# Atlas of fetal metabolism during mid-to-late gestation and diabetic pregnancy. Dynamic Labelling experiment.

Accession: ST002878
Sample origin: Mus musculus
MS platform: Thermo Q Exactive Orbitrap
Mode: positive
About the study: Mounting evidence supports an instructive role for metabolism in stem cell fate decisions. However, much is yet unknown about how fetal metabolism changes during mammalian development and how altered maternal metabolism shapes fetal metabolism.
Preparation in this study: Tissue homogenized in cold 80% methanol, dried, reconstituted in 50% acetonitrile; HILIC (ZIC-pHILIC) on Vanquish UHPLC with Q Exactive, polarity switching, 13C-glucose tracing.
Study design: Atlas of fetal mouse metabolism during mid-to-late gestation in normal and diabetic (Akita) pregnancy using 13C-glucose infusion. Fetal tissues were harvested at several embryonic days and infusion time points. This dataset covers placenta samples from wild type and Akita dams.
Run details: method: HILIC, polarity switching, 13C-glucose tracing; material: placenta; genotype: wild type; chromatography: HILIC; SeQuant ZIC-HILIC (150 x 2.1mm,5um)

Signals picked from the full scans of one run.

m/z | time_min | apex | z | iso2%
244.9322 | 23.00 | 1.7e4 | - | -
421.1721 | 23.00 | 1.7e4 | - | -
277.1792 | 23.00 | 1.6e4 | - | -
336.1794 | 23.00 | 1.6e4 | - | -
388.2106 | 23.00 | 1.5e4 | - | -
291.1696 | 23.00 | 1.2e4 | - | -
215.1637 | 23.00 | 9.6e3 | - | -
240.1703 | 23.00 | 9.3e3 | - | -
278.9024 | 23.00 | 8.6e3 | - | -
227.1022 | 23.00 | 8.5e3 | - | -
275.2575 | 23.05 | 1.2e5 | - | -
294.2056 | 23.05 | 1.1e5 | - | -
222.1484 | 23.05 | 1.0e5 | - | -
314.3045 | 23.05 | 9.1e4 | - | -
211.1690 | 23.05 | 9.0e4 | - | -
212.1640 | 23.05 | 8.6e4 | - | -
318.2994 | 23.05 | 8.5e4 | - | -
193.1585 | 23.05 | 8.0e4 | - | -
91.0547 | 23.05 | 7.6e4 | - | -
280.2628 | 23.05 | 7.5e4 | - | -
278.2107 | 23.05 | 7.2e4 | - | -
279.1584 | 23.05 | 6.7e4 | - | -
286.2734 | 23.05 | 6.4e4 | - | -
193.1334 | 23.05 | 6.2e4 | 1 | -
117.0700 | 23.05 | 5.8e4 | - | -
166.0861 | 23.05 | 5.7e4 | - | -
258.2423 | 23.05 | 5.4e4 | - | -
175.1479 | 23.05 | 5.3e4 | - | -
200.1643 | 23.05 | 5.2e4 | - | -
170.1174 | 23.05 | 5.1e4 | - | -
214.1796 | 23.05 | 4.9e4 | - | -
177.1272 | 23.05 | 4.6e4 | - | -
203.1065 | 23.05 | 4.4e4 | - | -
199.1438 | 23.05 | 4.4e4 | - | -
119.0856 | 23.05 | 4.3e4 | - | -
137.0960 | 23.05 | 4.3e4 | - | -
153.0908 | 23.05 | 4.1e4 | - | -
233.1895 | 23.05 | 3.7e4 | - | -
340.3201 | 23.05 | 3.6e4 | - | -
259.1687 | 23.05 | 3.5e4 | - | -
135.0803 | 23.05 | 3.5e4 | - | -
111.1170 | 23.05 | 3.4e4 | - | -
250.1777 | 23.05 | 3.3e4 | - | -
123.1169 | 23.05 | 3.3e4 | - | -
142.1225 | 23.05 | 3.2e4 | - | -
107.0858 | 23.05 | 3.0e4 | - | -
226.1798 | 23.05 | 3.0e4 | - | -
107.0705 | 23.05 | 3.0e4 | - | -
197.1534 | 23.05 | 2.9e4 | - | -
163.0751 | 23.05 | 2.8e4 | - | -
217.1583 | 23.05 | 2.8e4 | - | -
107.0494 | 23.05 | 2.8e4 | - | -
195.1377 | 23.05 | 2.7e4 | - | -
125.0961 | 23.05 | 2.7e4 | - | -
318.9380 | 23.05 | 2.7e4 | - | -
256.2267 | 23.05 | 2.6e4 | - | -
415.2102 | 23.05 | 2.5e4 | - | -
177.0544 | 23.05 | 2.5e4 | - | -
190.0497 | 23.05 | 2.4e4 | - | -
111.0807 | 23.05 | 2.2e4 | - | -
308.1848 | 23.05 | 2.2e4 | - | -
297.1588 | 23.05 | 2.2e4 | - | -
139.1116 | 23.05 | 2.1e4 | - | -
262.2372 | 23.05 | 2.1e4 | - | -
254.1743 | 23.05 | 2.0e4 | - | -
186.1487 | 23.05 | 2.0e4 | - | -
133.1011 | 23.05 | 2.0e4 | - | -
248.2002 | 23.05 | 1.9e4 | - | -
195.1742 | 23.05 | 1.9e4 | - | -
147.0802 | 23.05 | 1.9e4 | - | -
135.1167 | 23.05 | 1.9e4 | - | -
240.1955 | 23.05 | 1.9e4 | - | -
121.1013 | 23.05 | 1.8e4 | - | -
243.1485 | 23.05 | 1.8e4 | - | -
183.1378 | 23.05 | 1.8e4 | - | -
221.1170 | 23.05 | 1.7e4 | - | -
127.1117 | 23.05 | 1.7e4 | - | -
329.0042 | 23.05 | 1.7e4 | - | -
112.1073 | 23.05 | 1.7e4 | - | -
382.8755 | 23.05 | 1.6e4 | - | -
209.1537 | 23.05 | 1.6e4 | - | -
255.2311 | 23.05 | 1.5e4 | - | -
249.1847 | 23.05 | 1.5e4 | - | -
236.1645 | 23.05 | 1.5e4 | - | -
137.1323 | 23.05 | 1.5e4 | - | -
261.1590 | 23.05 | 1.4e4 | - | -
81.0704 | 23.05 | 1.4e4 | - | -
227.2003 | 23.05 | 1.4e4 | - | -
147.1167 | 23.05 | 1.4e4 | - | -
244.1326 | 23.05 | 1.3e4 | - | -
251.2001 | 23.05 | 1.3e4 | - | -
165.1272 | 23.05 | 1.3e4 | - | -
229.1795 | 23.05 | 1.3e4 | - | -
169.1220 | 23.05 | 1.3e4 | - | -
153.1272 | 23.05 | 1.2e4 | - | -
181.1219 | 23.05 | 1.1e4 | - | -
97.1015 | 23.05 | 1.1e4 | - | -
313.9826 | 23.05 | 1.1e4 | - | -
335.1567 | 23.05 | 1.1e4 | - | -
209.1896 | 23.05 | 1.0e4 | - | -
156.1018 | 23.05 | 1.0e4 | - | -
257.2219 | 23.05 | 9.9e3 | - | -
98.9844 | 23.05 | 9.6e3 | - | -
93.0703 | 23.05 | 9.3e3 | - | -
167.1428 | 23.05 | 9.3e3 | - | -
322.9096 | 23.05 | 9.1e3 | - | -
268.1035 | 23.05 | 8.9e3 | - | -
198.1486 | 23.05 | 8.6e3 | - | -
213.1845 | 23.05 | 8.5e3 | - | -
184.1330 | 23.05 | 8.1e3 | - | -
185.1170 | 23.05 | 7.2e3 | - | -
99.0807 | 23.05 | 7.0e3 | - | -
113.0962 | 23.05 | 6.7e3 | - | -
138.0548 | 23.05 | 6.7e3 | - | -
141.1272 | 23.05 | 6.3e3 | - | -
85.0652 | 23.05 | 6.0e3 | - | -
313.1426 | 23.11 | 1.1e5 | 1 | -
158.1538 | 23.11 | 9.7e4 | - | -
237.1956 | 23.11 | 9.6e4 | 1 | -
282.2784 | 23.11 | 9.6e4 | - | -
247.1800 | 23.11 | 8.6e4 | - | -
228.2317 | 23.11 | 7.5e4 | - | -
210.1851 | 23.11 | 7.3e4 | - | -
238.1796 | 23.11 | 7.2e4 | - | -
200.2007 | 23.11 | 6.5e4 | - | -
310.3097 | 23.11 | 6.3e4 | - | -
196.1694 | 23.11 | 6.2e4 | - | -
168.1381 | 23.11 | 4.7e4 | - | -
197.1282 | 23.11 | 4.4e4 | - | -
272.2578 | 23.11 | 4.0e4 | - | -
336.3252 | 23.11 | 3.7e4 | - | -
186.1851 | 23.11 | 3.7e4 | - | -
154.1225 | 23.11 | 3.7e4 | - | -
254.2472 | 23.11 | 3.7e4 | - | -
144.1382 | 23.11 | 3.2e4 | - | -
224.2004 | 23.11 | 3.1e4 | - | -
125.0710 | 23.11 | 3.0e4 | - | -
198.1849 | 23.11 | 2.8e4 | - | -
225.1958 | 23.11 | 2.6e4 | - | -
234.1484 | 23.11 | 2.5e4 | - | -
222.1848 | 23.11 | 2.4e4 | - | -
396.9152 | 23.11 | 2.3e4 | - | -
208.1694 | 23.11 | 2.3e4 | - | -
209.1647 | 23.11 | 2.3e4 | - | -
194.1538 | 23.11 | 2.2e4 | - | -
284.2941 | 23.11 | 2.2e4 | - | -
156.1382 | 23.11 | 2.1e4 | - | -
142.1589 | 23.11 | 2.1e4 | - | -
178.1224 | 23.11 | 1.9e4 | - | -
269.1852 | 23.11 | 1.8e4 | - | -
182.1174 | 23.11 | 1.7e4 | - | -
141.0908 | 23.11 | 1.6e4 | - | -
275.1748 | 23.11 | 1.6e4 | - | -
173.1647 | 23.11 | 1.5e4 | - | -
98.0604 | 23.11 | 1.5e4 | - | -
170.1537 | 23.11 | 1.5e4 | - | -
169.1333 | 23.11 | 1.4e4 | - | -
209.0596 | 23.11 | 1.4e4 | - | -
240.2318 | 23.11 | 1.4e4 | - | -
165.1021 | 23.11 | 1.1e4 | - | -
176.1067 | 23.11 | 9.0e3 | - | -
155.1176 | 23.11 | 8.8e3 | - | -
138.0912 | 23.11 | 8.6e3 | - | -
105.0701 | 23.11 | 8.2e3 | - | -
126.0549 | 23.11 | 7.9e3 | - | -
105.0337 | 23.11 | 7.9e3 | - | -
83.0860 | 23.11 | 6.4e3 | - | -
95.0859 | 23.17 | 8.0e4 | - | -
122.0965 | 23.17 | 6.9e4 | - | -
172.1693 | 23.17 | 5.9e4 | - | -
194.1175 | 23.17 | 5.8e4 | - | -
249.1958 | 23.17 | 2.6e4 | - | -
166.1225 | 23.17 | 2.5e4 | - | -
180.1016 | 23.17 | 2.2e4 | - | -
227.2113 | 23.17 | 1.8e4 | - | -
113.1092 | 23.17 | 1.7e4 | - | -
391.9596 | 23.17 | 1.4e4 | - | -
151.0865 | 23.17 | 1.3e4 | - | -
191.1791 | 23.17 | 1.1e4 | - | -
219.0471 | 23.17 | 9.4e3 | - | -
136.1119 | 23.17 | 7.9e3 | - | -
137.0708 | 23.17 | 5.6e3 | - | -
95.0607 | 23.22 | 1.1e5 | - | -
295.0698 | 23.22 | 8.1e4 | 1 | -
125.1073 | 23.22 | 6.1e4 | - | -
113.0711 | 23.22 | 1.3e4 | - | -
103.9558 | 23.22 | 1.2e4 | - | -
181.1697 | 23.27 | 2.6e4 | - | -
167.1541 | 23.27 | 1.4e4 | - | -
158.0963 | 23.27 | 1.2e4 | - | -
205.1332 | 23.27 | 9.8e3 | - | -
246.2422 | 23.33 | 9.5e4 | - | -
274.2734 | 23.33 | 4.5e4 | - | -
121.9662 | 23.33 | 2.7e4 | - | -
313.3206 | 23.33 | 2.0e4 | - | -
369.3829 | 23.33 | 1.8e4 | - | -
341.3517 | 23.33 | 1.7e4 | - | -
198.0912 | 23.33 | 1.2e4 | - | -
685.4338 | 23.33 | 1.2e4 | - | -
123.9644 | 23.33 | 1.2e4 | - | -
73.7163 | 23.33 | 8.9e3 | - | -
144.0806 | 23.33 | 8.8e3 | - | -
285.2893 | 23.33 | 8.7e3 | - | -
662.4985 | 23.33 | 7.0e3 | - | -
105.9540 | 23.33 | 5.6e3 | - | -
833.5565 | 23.33 | 5.4e3 | - | -
148.0602 | 23.33 | 4.4e3 | - | -
148.0966 | 23.33 | 2.9e3 | - | -
218.2110 | 23.38 | 3.8e4 | - | -
145.0759 | 23.38 | 1.3e4 | - | -
766.5145 | 23.38 | 7.9e3 | - | -
138.0660 | 23.38 | 7.3e3 | - | -
173.0919 | 23.38 | 3.9e3 | - | -
112.1079 | 23.44 | 2.2e4 | - | -
392.9590 | 23.44 | 3.6e3 | - | -
154.0530 | 23.55 | 7.0e3 | - | -
387.1608 | 23.55 | 5.1e3 | - | -
512.5024 | 23.55 | 3.5e3 | - | -
647.4568 | 23.61 | 7.8e3 | 1 | -
207.0172 | 23.61 | 3.1e3 | - | -
512.9466 | 23.61 | 2.7e3 | - | -
313.2840 | 23.66 | 9.4e3 | - | -
207.1853 | 23.66 | 7.8e3 | - | -
278.2472 | 23.66 | 5.7e3 | - | -
327.0773 | 23.66 | 2.5e3 | - | -
112.1080 | 23.72 | 2.4e4 | - | -
540.5336 | 23.72 | 3.7e3 | - | -
87.0445 | 23.72 | 2.7e3 | - | -
258.2786 | 23.72 | 2.5e3 | - | -
197.1169 | 23.72 | 2.5e3 | - | -
165.9907 | 23.72 | 2.5e3 | - | -
126.0662 | 23.72 | 2.4e3 | - | -
176.1068 | 23.72 | 2.4e3 | - | -
340.3198 | 23.72 | 2.3e3 | - | -
112.1083 | 23.77 | 2.1e4 | - | -
390.9630 | 23.77 | 3.7e3 | - | -
328.2949 | 23.77 | 3.1e3 | - | -
388.2105 | 23.77 | 2.2e3 | - | -
513.9440 | 23.83 | 5.8e3 | - | -
328.2009 | 23.83 | 2.5e3 | - | -
169.0970 | 23.83 | 2.4e3 | - | -
253.2155 | 23.83 | 2.0e3 | - | -
413.0121 | 23.88 | 3.3e4 | 1 | 72
405.1712 | 23.88 | 3.3e3 | - | -
578.8653 | 23.88 | 2.7e3 | - | -
285.1802 | 23.88 | 2.7e3 | - | -
163.1479 | 23.88 | 2.4e3 | - | -
446.9994 | 23.94 | 6.7e3 | - | -
193.0017 | 23.94 | 6.6e3 | - | -
169.0720 | 23.94 | 3.1e3 | - | -
278.2016 | 23.94 | 3.1e3 | - | -
417.9560 | 23.94 | 2.8e3 | - | -
259.1687 | 23.94 | 2.5e3 | - | -
271.2259 | 23.94 | 2.3e3 | - | -
143.0896 | 23.94 | 2.0e3 | - | -
136.0214 | 24.00 | 4.2e4 | - | -
212.0810 | 24.00 | 4.9e3 | - | -
242.2837 | 24.00 | 3.4e3 | - | -
120.0556 | 24.00 | 2.9e3 | - | -
254.1744 | 24.00 | 2.7e3 | - | -
448.9996 | 24.05 | 5.1e3 | - | -
112.1241 | 24.05 | 4.3e3 | - | -
156.0419 | 24.05 | 4.1e3 | - | -
355.3672 | 24.05 | 4.0e3 | - | -
327.3360 | 24.05 | 4.0e3 | - | -
495.9330 | 24.11 | 4.4e3 | - | -
126.0219 | 24.11 | 4.0e3 | - | -
279.1004 | 24.11 | 3.0e3 | - | -
179.1426 | 24.11 | 2.8e3 | - | -
112.0977 | 24.16 | 3.7e3 | - | -
148.0965 | 24.16 | 2.5e3 | - | -
225.1843 | 24.16 | 2.5e3 | - | -
106.0653 | 24.16 | 2.2e3 | - | -
90.0554 | 24.22 | 3.4e3 | - | -
112.1210 | 24.22 | 2.8e3 | - | -
217.1583 | 24.22 | 2.6e3 | - | -
578.8653 | 24.22 | 2.4e3 | - | -
282.2056 | 24.28 | 3.8e3 | - | -
194.9970 | 24.28 | 2.9e3 | - | -
284.1962 | 24.28 | 2.6e3 | - | -
287.2210 | 24.28 | 2.4e3 | - | -
622.8724 | 24.28 | 2.3e3 | - | -
97.1015 | 24.28 | 2.3e3 | - | -
112.1247 | 24.33 | 4.1e3 | - | -
299.3049 | 24.33 | 3.4e3 | - | -
112.1082 | 24.39 | 3.2e4 | - | -
132.0766 | 24.39 | 4.9e3 | - | -
461.9456 | 24.39 | 2.8e3 | - | -
188.1280 | 24.44 | 2.3e3 | - | -
97.0764 | 24.50 | 3.5e3 | - | -
224.1275 | 24.50 | 2.3e3 | - | -
112.1083 | 24.56 | 3.3e4 | - | -
163.1156 | 24.56 | 3.9e3 | - | -
426.8828 | 24.56 | 2.5e3 | - | -
200.1278 | 24.56 | 2.4e3 | - | -
252.0482 | 24.56 | 2.2e3 | - | -
100.0760 | 24.61 | 4.3e4 | - | -
309.1800 | 24.61 | 3.1e3 | - | -
229.1066 | 24.61 | 2.7e3 | - | -
212.1273 | 24.61 | 2.6e3 | - | -
315.2999 | 24.67 | 3.3e3 | - | -
130.0320 | 24.67 | 2.6e3 | - | -
178.0352 | 24.67 | 2.5e3 | - | -
183.1741 | 24.67 | 2.1e3 | - | -
482.4035 | 24.72 | 3.0e3 | - | -
195.1127 | 24.72 | 2.4e3 | - | -
96.0448 | 24.72 | 2.3e3 | - | -
100.0760 | 24.78 | 4.3e4 | - | -
227.0908 | 24.78 | 2.8e3 | - | -
336.3249 | 24.78 | 2.4e3 | - | -
112.1290 | 24.78 | 2.4e3 | - | -
277.1790 | 24.83 | 2.4e3 | - | -
225.1843 | 24.89 | 3.1e3 | - | -
438.3774 | 24.89 | 3.1e3 | - | -
207.1741 | 24.89 | 2.3e3 | - | -
112.1083 | 24.95 | 3.7e4 | - | -
445.1187 | 24.95 | 3.3e3 | - | -
223.1687 | 24.95 | 2.7e3 | - | -
96.0809 | 24.95 | 2.7e3 | - | -
279.1005 | 24.95 | 2.5e3 | - | -
181.1583 | 25.00 | 2.6e3 | - | -
158.1901 | 25.00 | 2.4e3 | - | -
392.2864 | 25.06 | 2.8e3 | - | -
270.2784 | 25.06 | 2.3e3 | - | -
133.0859 | 25.06 | 2.1e3 | - | -
238.1543 | 25.06 | 2.0e3 | - | -
212.0863 | 25.11 | 1.2e4 | - | -
212.1274 | 25.11 | 2.7e3 | - | -
253.1792 | 25.17 | 3.2e3 | - | -
168.1017 | 25.17 | 2.9e3 | - | -
152.0704 | 25.17 | 2.8e3 | - | -
143.0895 | 25.17 | 2.8e3 | - | -
108.0447 | 25.17 | 2.7e3 | - | -
235.1879 | 25.17 | 2.5e3 | - | -
177.0908 | 25.17 | 2.3e3 | - | -
289.1386 | 25.17 | 2.1e3 | - | -
134.0711 | 25.17 | 2.1e3 | - | -
276.1871 | 25.17 | 2.1e3 | - | -
304.2991 | 25.22 | 5.5e3 | - | -
200.1279 | 25.22 | 2.8e3 | - | -
141.0656 | 25.22 | 2.5e3 | - | -
95.0859 | 25.28 | 9.0e4 | - | -
112.1083 | 25.28 | 3.7e4 | - | -
230.2473 | 25.28 | 2.8e4 | 1 | -
482.4037 | 25.28 | 3.2e3 | - | -
121.0284 | 25.28 | 3.0e3 | - | -
452.3202 | 25.28 | 2.8e3 | - | -
147.0762 | 25.28 | 2.8e3 | - | -
304.2474 | 25.28 | 2.8e3 | - | -
148.0602 | 25.28 | 2.7e3 | - | -
272.2576 | 25.28 | 2.6e3 | - | -
197.1170 | 25.28 | 2.5e3 | - | -
150.1123 | 25.28 | 2.4e3 | - | -
214.1068 | 25.28 | 2.2e3 | - | -
90.0917 | 25.33 | 3.8e4 | - | -
331.0012 | 25.33 | 2.1e3 | - | -
195.1126 | 25.39 | 2.4e3 | - | -
72.0450 | 25.39 | 2.4e3 | - | -
207.1740 | 25.39 | 2.3e3 | - | -
422.1828 | 25.45 | 2.7e3 | - | -
179.1175 | 25.45 | 2.2e3 | - | -
102.0132 | 25.45 | 2.1e3 | - | -
159.1570 | 25.50 | 2.3e3 | - | -
283.1740 | 25.56 | 3.0e3 | - | -
134.0711 | 25.56 | 2.7e3 | - | -
388.2105 | 25.56 | 2.5e3 | - | -
95.0859 | 25.62 | 8.7e4 | - | -
100.0760 | 25.62 | 4.4e4 | - | -
212.1052 | 25.62 | 1.1e4 | - | -
112.1248 | 25.62 | 5.3e3 | - | -
212.1273 | 25.62 | 2.9e3 | - | -
176.1067 | 25.62 | 2.9e3 | - | -
130.0320 | 25.62 | 2.3e3 | - | -
270.1329 | 25.62 | 2.3e3 | - | -
162.0759 | 25.62 | 2.2e3 | - | -
328.2009 | 25.62 | 2.2e3 | - | -
141.1132 | 25.67 | 1.4e4 | - | -
98.0716 | 25.67 | 4.7e3 | - | -
171.1062 | 25.67 | 3.1e3 | - | -
287.2208 | 25.67 | 2.9e3 | - | -
258.1524 | 25.67 | 2.6e3 | - | -
245.1489 | 25.67 | 1.8e3 | - | -
202.2161 | 25.73 | 1.6e4 | - | -
397.9148 | 25.73 | 2.2e3 | - | -
228.2680 | 25.79 | 3.6e3 | - | -
100.0760 | 25.84 | 4.5e4 | - | -
90.0917 | 25.84 | 4.2e4 | - | -
171.1013 | 25.84 | 3.6e3 | - | -
246.1330 | 25.84 | 3.4e3 | - | -
128.0817 | 25.84 | 3.3e3 | - | -
159.0762 | 25.84 | 3.0e3 | - | -
252.0480 | 25.84 | 3.0e3 | - | -
255.2312 | 25.84 | 3.0e3 | - | -
318.1538 | 25.84 | 2.8e3 | - | -
171.1042 | 25.84 | 2.6e3 | - | -
253.1791 | 25.84 | 2.5e3 | - | -
409.2128 | 25.84 | 2.4e3 | - | -
171.1201 | 25.90 | 3.7e3 | - | -
280.1615 | 25.90 | 2.8e3 | - | -
526.4295 | 25.90 | 2.8e3 | - | -
